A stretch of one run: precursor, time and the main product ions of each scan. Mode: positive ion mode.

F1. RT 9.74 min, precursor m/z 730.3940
{"ions": [[56.051, 4], [70.067, 100], [71.071, 4], [72.083, 11], [84.047, 7], [84.083, 3], [86.099, 10], [98.062, 5], [101.073, 7], [104.055, 5], [110.074, 11], [115.089, 6], [120.083, 16], [126.058, 3], [129.105, 2], [136.078, 4], [147.079, 3], [155.085, 4], [169.137, 4], [181.101, 3], [183.153, 5], [195.117, 4], [197.132, 3], [199.112, 3], [211.148, 2], [215.143, 5], [217.138, 5], [226.123, 7], [227.107, 4], [229.159, 7], [235.123, 3], [244.134, 5], [245.133, 3], [269.112, 2], [344.187, 4], [428.221, 4]]}

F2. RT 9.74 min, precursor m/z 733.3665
{"ions": [[56.051, 4], [70.067, 100], [71.070, 4], [72.083, 11], [84.047, 8], [84.083, 3], [86.099, 9], [98.062, 6], [101.073, 8], [104.055, 5], [110.074, 12], [115.089, 7], [120.083, 18], [126.058, 3], [136.078, 5], [147.079, 3], [155.085, 4], [169.137, 5], [181.101, 3], [183.153, 5], [195.117, 5], [197.132, 3], [199.112, 4], [215.143, 5], [217.138, 5], [226.123, 9], [227.107, 5], [229.159, 8], [235.123, 4], [244.134, 5], [245.133, 3], [269.111, 3], [278.155, 3], [331.167, 3], [344.187, 5], [428.221, 5]]}

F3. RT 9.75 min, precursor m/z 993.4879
{"ions": [[70.067, 100], [72.083, 11], [84.047, 6], [84.083, 9], [86.099, 17], [101.073, 9], [110.074, 6], [115.089, 12], [120.084, 13], [126.058, 5], [127.089, 7], [129.105, 6], [136.079, 20], [155.085, 20], [169.137, 17], [181.101, 7], [183.153, 18], [197.133, 15], [198.128, 7], [211.149, 5], [215.144, 13], [217.138, 9], [226.123, 39], [229.159, 32], [230.118, 11], [233.133, 5], [244.134, 6], [245.134, 8], [252.139, 6], [292.135, 7], [337.230, 12], [339.210, 10], [365.226, 8], [428.223, 10], [468.255, 9], [530.308, 8]]}

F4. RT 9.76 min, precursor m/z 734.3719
{"ions": [[56.051, 4], [70.067, 100], [71.070, 4], [72.083, 12], [84.047, 8], [84.083, 3], [86.099, 10], [98.062, 5], [101.073, 8], [104.055, 5], [110.074, 11], [115.089, 7], [120.083, 18], [126.058, 3], [129.105, 3], [136.078, 5], [155.085, 4], [169.137, 5], [181.101, 4], [183.153, 5], [195.117, 5], [197.132, 3], [199.112, 4], [215.143, 5], [217.138, 5], [226.123, 9], [227.107, 5], [229.159, 8], [235.123, 4], [244.134, 6], [245.133, 3], [269.111, 3], [278.155, 3], [331.167, 3], [344.187, 5], [428.221, 5]]}

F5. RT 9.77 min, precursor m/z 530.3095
{"ions": [[70.067, 100], [71.071, 4], [72.083, 6], [86.099, 9], [101.074, 2], [110.074, 2], [115.090, 2], [116.074, 3], [120.084, 12], [127.090, 23], [129.105, 3], [136.079, 5], [155.085, 28], [169.138, 3], [183.154, 6], [215.144, 6], [217.139, 5], [226.124, 5], [229.160, 85], [230.119, 16], [230.164, 10], [244.135, 3], [245.134, 4], [274.161, 2], [284.146, 3], [302.157, 5], [341.189, 2], [344.189, 3], [376.231, 4], [383.237, 2], [428.224, 4], [530.310, 4]]}

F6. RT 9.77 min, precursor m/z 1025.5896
{"ions": [[72.083, 28], [84.047, 17], [84.083, 23], [86.099, 47], [101.073, 24], [110.074, 17], [115.089, 39], [120.084, 38], [127.089, 19], [129.105, 16], [136.079, 52], [155.085, 56], [169.137, 45], [181.101, 21], [183.153, 49], [197.133, 38], [198.128, 19], [211.149, 15], [215.144, 32], [217.138, 25], [226.123, 100], [229.159, 98], [230.118, 30], [233.133, 14], [235.124, 14], [244.134, 16], [245.134, 19], [252.139, 15], [292.135, 16], [337.230, 34], [339.210, 25], [365.226, 22], [428.223, 30], [468.255, 20], [530.308, 27], [594.336, 16]]}

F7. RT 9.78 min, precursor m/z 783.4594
{"ions": [[56.051, 4], [70.067, 100], [71.071, 4], [72.083, 10], [84.047, 7], [84.083, 3], [86.099, 10], [98.062, 5], [101.073, 7], [104.055, 4], [110.074, 9], [115.089, 6], [120.083, 14], [126.058, 3], [129.105, 3], [136.078, 6], [155.085, 6], [169.137, 6], [181.101, 3], [183.153, 6], [195.117, 4], [197.133, 3], [199.112, 4], [211.148, 3], [215.143, 6], [217.138, 5], [226.123, 8], [227.107, 5], [229.159, 10], [235.124, 3], [244.134, 4], [245.133, 3], [269.112, 3], [331.167, 2], [344.188, 5], [428.222, 5]]}

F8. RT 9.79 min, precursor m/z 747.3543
{"ions": [[56.051, 4], [70.067, 100], [71.071, 4], [72.083, 10], [84.047, 7], [84.083, 3], [86.099, 10], [98.062, 5], [101.073, 7], [104.055, 5], [110.074, 10], [115.089, 6], [120.083, 15], [126.058, 3], [129.105, 3], [136.079, 4], [147.079, 3], [155.085, 4], [169.137, 5], [181.101, 3], [183.153, 6], [195.117, 4], [197.133, 3], [199.112, 4], [215.143, 5], [217.138, 5], [226.123, 9], [227.107, 4], [229.159, 9], [235.124, 3], [244.134, 5], [245.133, 3], [269.112, 3], [331.167, 2], [344.188, 5], [428.221, 5]]}

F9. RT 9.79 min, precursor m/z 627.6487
{"ions": [[56.051, 3], [70.067, 100], [71.071, 5], [72.083, 12], [84.047, 5], [84.083, 4], [86.099, 12], [98.063, 3], [101.073, 5], [104.055, 4], [110.074, 6], [115.089, 5], [116.073, 3], [120.084, 12], [129.105, 5], [136.079, 4], [147.080, 3], [155.085, 4], [169.137, 3], [183.153, 6], [195.117, 3], [211.148, 3], [213.091, 2], [215.144, 4], [217.138, 5], [226.123, 8], [227.107, 3], [229.159, 10], [230.118, 11], [244.134, 4], [245.134, 3], [331.168, 2], [344.188, 4], [383.236, 2], [428.222, 5]]}

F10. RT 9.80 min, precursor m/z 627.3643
{"ions": [[56.051, 3], [70.067, 100], [71.071, 4], [72.083, 12], [84.047, 5], [84.083, 4], [86.099, 13], [98.063, 3], [101.073, 5], [104.055, 4], [110.074, 6], [115.089, 6], [116.073, 3], [120.084, 13], [129.105, 4], [136.079, 4], [147.080, 3], [155.085, 5], [169.137, 3], [183.153, 6], [195.117, 3], [211.149, 3], [213.091, 3], [215.144, 4], [217.138, 6], [226.123, 9], [227.107, 4], [229.159, 11], [230.118, 12], [244.134, 5], [245.134, 4], [331.168, 3], [341.189, 3], [344.188, 5], [383.236, 2], [428.222, 5]]}

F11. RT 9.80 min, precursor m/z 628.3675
{"ions": [[56.051, 3], [70.067, 100], [71.070, 5], [72.083, 11], [84.047, 6], [84.083, 4], [86.099, 12], [98.062, 3], [101.073, 4], [104.055, 3], [110.074, 5], [115.089, 4], [116.073, 3], [120.083, 10], [129.105, 3], [136.078, 3], [147.079, 2], [155.085, 3], [183.153, 4], [215.143, 3], [217.138, 3], [226.123, 5], [227.107, 2], [229.159, 6], [230.118, 7], [244.134, 3], [245.133, 2], [344.186, 2]]}

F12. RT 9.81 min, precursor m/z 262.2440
{"ions": [[70.067, 83], [71.070, 4], [72.083, 19], [84.047, 2], [86.099, 19], [102.057, 2], [106.052, 2], [110.074, 2], [116.073, 20], [118.089, 7], [120.083, 11], [127.089, 5], [129.105, 4], [136.078, 3], [155.085, 7], [183.153, 2], [200.143, 4], [215.143, 12], [217.138, 2], [229.159, 100], [230.118, 31], [230.162, 11], [231.121, 3], [244.133, 3], [245.118, 3], [245.133, 3]]}

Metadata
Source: Buttiauxella noackiae
Acquired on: Q Exactive
Preparation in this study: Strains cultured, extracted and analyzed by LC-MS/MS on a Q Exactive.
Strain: NSW 11
Title: Tiny Earth JGI strains Batch 1
Tags: Tiny Earth, JGI, Antibiotic Discovery
Repository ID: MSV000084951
